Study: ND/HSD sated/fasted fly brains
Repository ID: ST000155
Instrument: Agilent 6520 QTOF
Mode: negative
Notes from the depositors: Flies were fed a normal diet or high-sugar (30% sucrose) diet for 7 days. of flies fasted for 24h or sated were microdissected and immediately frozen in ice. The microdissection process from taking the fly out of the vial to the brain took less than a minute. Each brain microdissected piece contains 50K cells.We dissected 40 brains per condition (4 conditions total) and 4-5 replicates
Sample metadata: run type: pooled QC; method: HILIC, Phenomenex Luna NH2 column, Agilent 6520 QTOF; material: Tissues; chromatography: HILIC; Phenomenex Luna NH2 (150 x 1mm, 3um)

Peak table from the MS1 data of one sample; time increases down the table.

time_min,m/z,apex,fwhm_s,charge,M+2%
29.58,370.867,2.1e3,18,-,-
29.58,270.881,1.8e3,151,-,-
29.60,416.875,1.2e3,16,-,-
29.60,194.902,1.1e3,7,-,-
29.60,353.856,7.7e2,5,-,-
29.63,259.921,1.2e3,75,-,-
29.63,434.971,1.0e3,61,-,-
29.65,380.906,1.4e3,65,-,-
29.65,247.048,1.1e3,31,-,-
29.66,596.822,7.8e2,9,-,-
29.66,275.107,7.4e2,32,-,-
29.68,249.027,9.8e2,6,-,-
29.68,193.055,9.4e2,18,-,-
29.68,710.964,8.7e2,8,-,-
29.68,254.907,7.9e2,29,-,-
29.68,502.833,7.3e2,29,-,-
29.70,710.479,8.1e2,8,-,-
29.71,807.989,7.6e2,68,-,-
29.76,194.938,1.5e3,55,-,-
29.78,538.944,7.0e2,27,-,-
29.81,350.915,7.6e2,7,-,-
29.81,195.033,7.4e2,13,-,-
29.81,596.810,7.1e2,10,-,-
29.83,257.926,1.3e3,11,-,-
29.83,710.975,1.1e3,38,2,-
29.85,287.910,9.1e2,34,-,-
29.85,137.934,8.3e2,11,-,-
29.88,234.922,1.8e3,72,-,-
29.88,233.927,1.5e3,10,-,-
29.90,380.903,1.3e3,7,-,-
29.90,312.989,8.4e2,8,-,-
29.91,356.997,1.6e3,6,-,-
29.91,723.987,8.5e2,11,1,-
29.91,371.869,7.2e2,8,-,-
29.91,212.914,7.0e2,16,-,-
29.93,554.818,7.7e2,18,-,-
29.93,173.077,7.6e2,25,-,-
29.93,330.986,7.0e2,15,-,-
29.95,165.022,8.1e2,9,-,-
29.96,288.910,2.0e3,56,-,-
29.96,477.840,1.2e3,91,-,-
29.96,314.906,1.0e3,6,-,-
29.96,379.906,7.5e2,5,-,-
29.98,257.925,1.5e3,35,-,-
29.98,596.818,8.1e2,22,-,-
29.98,194.901,7.5e2,5,-,-
29.98,120.039,7.1e2,10,-,-
29.98,212.918,7.0e2,18,-,-
30.00,710.469,8.8e2,18,-,-
30.00,312.984,7.9e2,9,-,-
30.01,354.856,7.7e2,43,-,-
30.03,177.041,1.2e3,62,-,-
30.03,364.889,9.3e2,15,-,-
30.06,442.872,8.8e2,26,-,-
30.06,490.797,7.2e2,34,-,-
30.08,311.906,8.6e2,15,-,-
30.11,958.971,8.3e2,61,-,-
30.13,430.835,1.1e3,56,-,-
30.15,285.048,1.7e3,97,-,-
30.15,417.076,8.9e2,8,-,-
30.16,293.894,1.2e3,7,-,-
30.18,356.994,1.5e3,199,-,-
30.18,150.937,7.9e2,37,-,-
30.20,285.098,2.2e3,68,-,-
30.20,156.946,1.9e3,86,-,-
30.21,233.924,1.9e3,66,-,-
30.21,415.877,1.5e3,25,-,-
30.21,120.038,9.4e2,34,-,-
30.25,253.021,1.3e3,53,-,-
30.25,458.828,1.3e3,20,-,-
30.25,710.472,1.1e3,90,-,-
30.26,533.812,1.0e3,73,-,-
30.26,314.902,9.1e2,45,-,-
30.28,374.854,7.9e2,49,-,-
30.28,98.951,7.1e2,13,-,-
30.28,502.832,7.0e2,20,-,-
30.30,195.033,7.1e2,40,-,-
30.31,439.876,1.4e3,73,-,-
30.31,235.182,1.2e3,33,-,-
30.31,434.971,1.1e3,84,-,-
30.31,538.946,7.7e2,58,-,-
30.33,354.856,9.7e2,24,-,-
30.33,417.074,9.0e2,10,-,-
30.33,596.819,8.5e2,47,-,-
30.35,311.904,9.7e2,28,-,-
30.35,312.984,8.2e2,11,-,-
30.38,312.906,2.4e3,48,-,-
30.38,193.055,1.4e3,59,-,-
30.38,253.020,1.3e3,26,-,-
30.38,416.875,8.1e2,17,-,-
30.40,441.875,7.7e2,12,-,-
30.40,682.791,7.3e2,44,-,-
30.40,114.926,7.2e2,36,-,-
30.41,519.849,1.4e3,65,-,-
30.41,458.831,1.3e3,62,-,-
30.41,199.171,7.8e2,48,-,-
30.45,210.923,2.4e3,7,-,-
30.46,358.883,7.5e2,10,-,-
30.46,478.832,7.2e2,14,-,-
30.48,399.863,1.0e3,57,-,-
30.55,168.963,7.6e2,15,-,-
30.56,194.932,1.1e3,6,-,-
30.58,287.913,8.5e2,8,-,-
30.58,209.066,8.0e2,12,-,-
30.58,413.822,7.7e2,11,-,-
30.60,500.839,1.8e3,98,-,-
30.60,358.878,9.3e2,62,-,-
30.61,210.925,2.2e3,80,-,-
30.61,171.139,1.2e3,82,-,-
30.61,272.883,8.0e2,29,-,-
30.61,639.781,7.5e2,17,-,-
30.65,553.820,7.4e2,29,-,-
30.71,257.924,1.3e3,108,-,-
30.71,332.913,7.1e2,19,-,-
30.73,274.879,1.7e3,14,-,-
30.73,710.477,7.1e2,15,-,-
30.75,235.181,9.2e2,65,-,-
30.75,682.785,7.3e2,26,-,-
30.78,380.905,1.3e3,138,-,-
30.78,501.837,8.9e2,26,-,-
30.78,253.018,8.7e2,4,-,-
30.78,330.915,8.6e2,23,-,-
30.80,499.845,8.3e2,39,-,-
30.81,272.879,8.2e2,10,-,-
30.83,416.872,1.0e3,82,-,-
30.83,260.918,9.3e2,8,-,-
30.88,177.038,7.0e2,6,-,-
30.88,374.853,7.0e2,8,-,-
30.93,249.025,9.3e2,12,-,-
30.93,311.908,7.8e2,15,-,-
30.95,294.890,1.1e3,12,-,-
30.96,283.266,1.2e3,15,-,-
30.96,233.046,1.0e3,44,-,-
30.96,150.937,8.6e2,57,-,-
30.96,260.919,7.4e2,41,-,-
30.98,723.479,1.2e3,55,2,-
31.01,194.934,1.0e3,8,-,-
31.03,194.938,1.5e3,30,-,-
31.13,691.975,1.2e3,194,-,-
31.13,656.792,9.5e2,96,-,-
31.13,374.851,8.8e2,21,-,-
31.15,314.906,9.7e2,5,-,-
31.15,413.875,8.6e2,14,-,-
31.16,710.979,9.3e2,23,2,-
31.16,227.203,7.7e2,42,-,-
31.20,259.921,9.4e2,28,-,-
31.25,311.908,9.6e2,17,-,-
31.31,354.857,8.0e2,19,-,-
31.31,297.026,7.5e2,17,-,-
31.33,293.893,1.1e3,10,-,-
31.33,314.900,9.8e2,30,-,-
31.33,499.840,7.5e2,5,-,-
31.35,234.923,1.4e3,25,-,-
31.35,294.890,1.0e3,53,-,-
31.38,477.839,8.7e2,38,-,-
31.38,501.839,7.4e2,35,-,-
31.38,710.973,7.3e2,52,-,-
31.38,538.947,7.0e2,80,-,-
31.40,413.877,1.0e3,11,-,-
31.43,499.848,7.9e2,5,-,-
31.45,253.020,1.2e3,76,-,-
31.45,194.903,7.7e2,7,-,-
31.46,455.835,8.5e2,63,-,-
31.48,259.922,1.1e3,40,-,-
31.48,807.991,8.0e2,59,-,-
31.48,235.181,7.5e2,11,-,-
31.50,177.041,1.1e3,36,-,-
31.50,259.919,7.7e2,7,-,-
31.51,234.921,1.3e3,14,-,-
31.51,517.852,1.3e3,125,-,-
31.55,272.882,7.8e2,15,-,-
31.55,358.877,7.7e2,14,-,-
31.56,283.264,1.3e3,58,-,-
31.58,247.049,1.0e3,60,-,-
31.60,193.054,1.5e3,81,-,-
31.60,1031.979,7.4e2,36,-,-
31.60,499.843,7.0e2,37,-,-
31.61,233.047,8.6e2,15,-,-
31.61,194.903,8.2e2,8,-,-
31.61,209.070,7.1e2,10,-,-
31.65,312.986,7.3e2,13,-,-
31.66,194.939,1.2e3,8,-,-
31.68,234.922,1.4e3,33,-,-
31.68,293.891,1.0e3,23,-,-
31.68,723.479,9.9e2,48,-,-
31.70,150.937,1.0e3,19,-,-
31.70,358.882,9.3e2,33,-,-
31.70,434.970,8.7e2,83,-,-
31.70,196.906,7.7e2,27,-,-
31.71,311.905,7.3e2,14,-,-
31.71,312.982,7.0e2,14,-,-
31.73,535.808,1.4e3,92,-,-
31.73,194.935,1.3e3,8,-,-
31.75,233.045,1.3e3,56,-,-
31.78,413.878,8.6e2,9,-,-
31.78,330.916,7.6e2,46,-,-
31.83,120.038,1.0e3,51,-,-
31.83,415.874,9.7e2,26,-,-
31.88,436.088,7.1e2,25,-,-
31.88,417.074,7.1e2,16,-,-
31.90,137.938,7.4e2,12,-,-
31.91,210.927,2.2e3,6,-,-
31.95,638.784,1.3e3,20,-,-
31.95,214.913,9.9e2,74,-,-
31.96,293.890,9.6e2,12,-,-
31.96,199.170,8.0e2,39,-,-
31.96,314.896,7.7e2,8,-,-
31.98,370.868,1.4e3,37,-,-
31.98,247.046,1.2e3,8,-,-
31.98,121.031,1.0e3,25,-,-
32.00,413.823,7.8e2,8,-,-
32.01,288.909,1.7e3,194,-,-
32.01,194.933,1.2e3,10,-,-
32.01,165.020,7.1e2,15,-,-
32.03,285.099,2.3e3,114,-,-
32.03,294.887,9.4e2,8,-,-
32.05,285.047,1.9e3,159,-,-
32.06,458.828,1.2e3,56,1,-
32.06,723.982,8.0e2,58,2,-
32.06,314.905,7.0e2,20,-,-
32.08,519.849,1.0e3,86,-,-
32.10,186.973,1.4e3,165,-,-
32.10,330.917,8.7e2,44,-,-
32.10,413.869,7.6e2,10,-,-
32.11,177.041,1.2e3,51,-,-
32.13,235.181,9.1e2,45,-,-
32.16,983.996,1.5e3,128,-,-
32.16,150.936,7.8e2,39,-,-
32.18,691.975,1.1e3,36,-,-
32.20,248.974,2.3e3,10,-,-
32.21,283.264,1.3e3,70,-,-
32.21,312.985,8.5e2,40,-,-
32.23,120.038,9.6e2,38,-,-
32.25,293.893,9.6e2,14,-,-
32.25,259.921,9.5e2,20,-,-
32.26,358.878,9.6e2,46,-,-
32.28,143.107,1.6e3,95,-,-
32.28,477.839,7.9e2,48,-,-
32.30,247.049,1.4e3,17,-,-
32.30,370.868,1.3e3,104,-,-
32.31,260.917,8.5e2,20,-,-
32.33,194.938,1.4e3,24,-,-
32.33,171.138,1.4e3,77,-,-
32.33,253.022,1.1e3,20,-,-
32.33,274.878,1.1e3,6,-,-
32.33,723.989,7.3e2,8,-,-
32.35,312.906,1.7e3,53,-,-
32.35,233.044,1.0e3,32,-,-
32.35,209.069,9.6e2,27,-,-
32.35,150.939,8.4e2,7,-,-
32.36,314.907,7.7e2,12,-,-
32.36,710.474,7.7e2,40,-,-
32.38,129.092,6.9e2,66,-,-
32.40,458.832,8.9e2,24,-,-
32.41,417.072,7.3e2,26,-,-
32.43,430.835,7.1e2,15,-,-
32.45,194.934,1.3e3,11,-,-
32.45,538.941,8.2e2,18,-,-
32.46,247.046,1.3e3,16,-,-
32.46,434.976,7.9e2,7,-,-
32.48,312.909,1.4e3,9,-,-
32.50,354.851,9.4e2,24,-,-
32.56,209.071,7.9e2,9,-,-
32.60,638.783,7.6e2,10,-,-
32.61,294.891,8.3e2,37,-,-
32.63,194.938,1.7e3,25,-,-
32.66,312.906,1.4e3,29,-,-
32.66,272.879,8.1e2,13,-,-
32.66,235.180,7.3e2,15,-,-
32.66,114.926,7.0e2,7,-,-
32.68,1042.034,7.3e2,20,-,-
32.68,138.939,7.0e2,16,-,-
32.70,354.854,7.0e2,9,-,-
32.76,253.019,1.2e3,21,-,-
32.78,358.878,7.5e2,9,-,-
32.78,150.939,7.2e2,7,-,-
32.80,293.890,1.1e3,37,-,-
32.80,253.022,9.8e2,40,-,-
32.80,417.077,8.9e2,13,-,-
32.81,177.041,1.1e3,86,-,-
32.83,380.903,1.0e3,52,1,-
32.83,439.873,9.4e2,65,-,-
32.83,968.997,8.7e2,18,-,-
32.86,579.814,9.0e2,60,-,-
32.88,259.921,7.8e2,35,-,-
32.88,194.902,7.1e2,10,-,-
32.90,214.913,1.0e3,62,-,-
32.90,499.844,7.2e2,49,-,-
32.91,533.809,7.1e2,35,-,-
32.93,234.920,1.0e3,4,-,-
32.93,1016.993,7.4e2,53,-,-
32.98,358.879,8.2e2,55,-,-
33.00,285.099,2.4e3,129,-,-
33.01,287.912,7.1e2,10,-,-
33.03,416.870,8.2e2,21,-,-
33.03,233.043,7.8e2,10,-,-
33.03,330.913,7.4e2,13,-,-
33.05,247.047,1.4e3,13,-,-
33.05,311.904,8.1e2,19,-,-
33.06,253.018,1.1e3,17,-,-
33.06,294.891,8.5e2,64,-,-
33.06,314.901,7.6e2,30,-,-
33.10,318.888,1.1e3,66,-,-
33.11,209.068,8.9e2,35,-,-
33.11,275.108,7.8e2,41,-,-
33.11,434.975,7.6e2,14,-,-
33.13,455.837,7.0e2,16,-,-
33.15,247.050,1.1e3,8,-,-
33.15,723.982,8.5e2,26,-,-
33.16,121.029,7.5e2,41,-,-
33.18,234.922,1.4e3,106,-,-
33.18,552.818,7.8e2,104,-,-
33.20,257.924,1.3e3,98,-,-
33.20,358.882,8.0e2,9,-,-
33.23,723.477,1.1e3,8,-,-
33.23,209.071,7.4e2,13,-,-
33.25,969.001,9.4e2,26,-,-
33.26,247.052,9.5e2,7,-,-
33.26,968.993,7.1e2,11,-,-
33.30,116.962,1.4e3,30,-,-
33.30,434.971,8.6e2,77,-,-
33.31,439.879,8.3e2,9,-,-
33.33,477.840,7.5e2,56,-,-
33.35,536.807,1.0e3,64,-,-
33.35,199.169,8.0e2,19,-,-
33.38,958.973,9.4e2,115,-,-
33.38,457.833,9.3e2,28,-,-
33.40,209.068,8.7e2,20,-,-
33.45,115.076,1.0e3,56,-,-
33.48,436.087,7.5e2,10,-,-
33.50,285.046,1.7e3,98,-,-
33.53,417.080,8.4e2,7,-,-
33.56,458.829,8.5e2,55,-,-
33.56,710.473,7.3e2,25,-,-
33.58,209.071,9.6e2,14,-,-
33.58,233.048,9.6e2,5,-,-
33.61,134.973,7.0e2,63,-,-
33.63,727.993,7.6e2,48,-,-
33.65,312.906,1.6e3,100,-,-
33.65,194.936,1.5e3,31,-,-
33.65,233.045,1.0e3,11,-,-
33.65,311.908,8.3e2,33,-,-
33.65,272.880,7.0e2,51,-,-
33.66,171.138,1.4e3,207,-,-
33.66,186.974,1.2e3,44,-,-
33.68,380.903,9.3e2,18,-,-
33.68,314.901,7.9e2,47,-,-
33.68,294.887,7.8e2,15,-,-
33.71,193.054,1.6e3,127,-,-
33.73,270.878,1.1e3,9,-,-
33.73,969.007,8.5e2,6,-,-
33.73,98.953,7.0e2,36,-,-
33.75,209.068,9.5e2,60,-,-
33.75,261.060,7.1e2,8,-,-
33.76,210.924,2.3e3,39,-,-
33.78,214.913,7.4e2,10,-,-
33.80,259.921,8.4e2,72,-,-
33.81,247.047,1.6e3,64,-,-
33.81,192.903,1.4e3,50,-,-
33.81,115.077,1.1e3,7,-,-
33.83,356.994,1.5e3,184,-,-
33.83,194.935,1.2e3,7,-,-
33.85,457.832,8.5e2,44,-,-
33.85,579.819,8.2e2,20,-,-
33.86,249.023,1.3e3,20,-,-
33.86,233.046,1.0e3,24,-,-
33.88,270.881,1.1e3,7,-,-
33.91,274.881,1.2e3,78,-,-
33.91,253.021,1.1e3,39,-,-
33.95,208.070,2.2e3,328,-,-
33.95,577.817,7.4e2,47,-,-
33.96,358.876,7.4e2,30,-,-
33.98,235.180,7.9e2,36,-,-
34.03,270.880,1.4e3,45,-,-
34.05,293.892,7.7e2,29,-,-
34.06,535.803,1.0e3,10,-,-
34.06,417.073,8.8e2,15,-,-
34.08,257.925,9.2e2,35,-,-
34.11,261.062,2.4e3,7,-,-
34.11,794.008,2.2e3,4,-,-
34.11,606.000,1.4e3,5,-,-
34.11,1034.991,1.1e3,50,-,-
34.11,866.002,1.1e3,5,1,-
34.11,1036.065,9.4e2,6,-,-
34.11,1062.018,8.5e2,6,-,-
34.11,281.247,8.1e2,10,-,-
34.11,1133.976,8.1e2,7,-,-
34.13,1030.013,1.9e3,7,1,-
34.13,1010.026,1.2e3,6,-,-
34.13,141.017,1.0e3,9,-,-
34.13,994.029,8.2e2,5,-,-
34.13,727.992,7.7e2,17,-,-
34.20,439.879,8.2e2,13,-,-
34.25,249.024,1.1e3,12,-,-
34.25,435.079,9.5e2,10,-,-
34.26,235.183,7.0e2,9,-,-
34.28,192.905,9.3e2,10,-,-
34.28,177.041,8.9e2,13,-,-
34.30,412.826,1.2e3,6,-,-
34.31,257.921,8.2e2,5,-,-
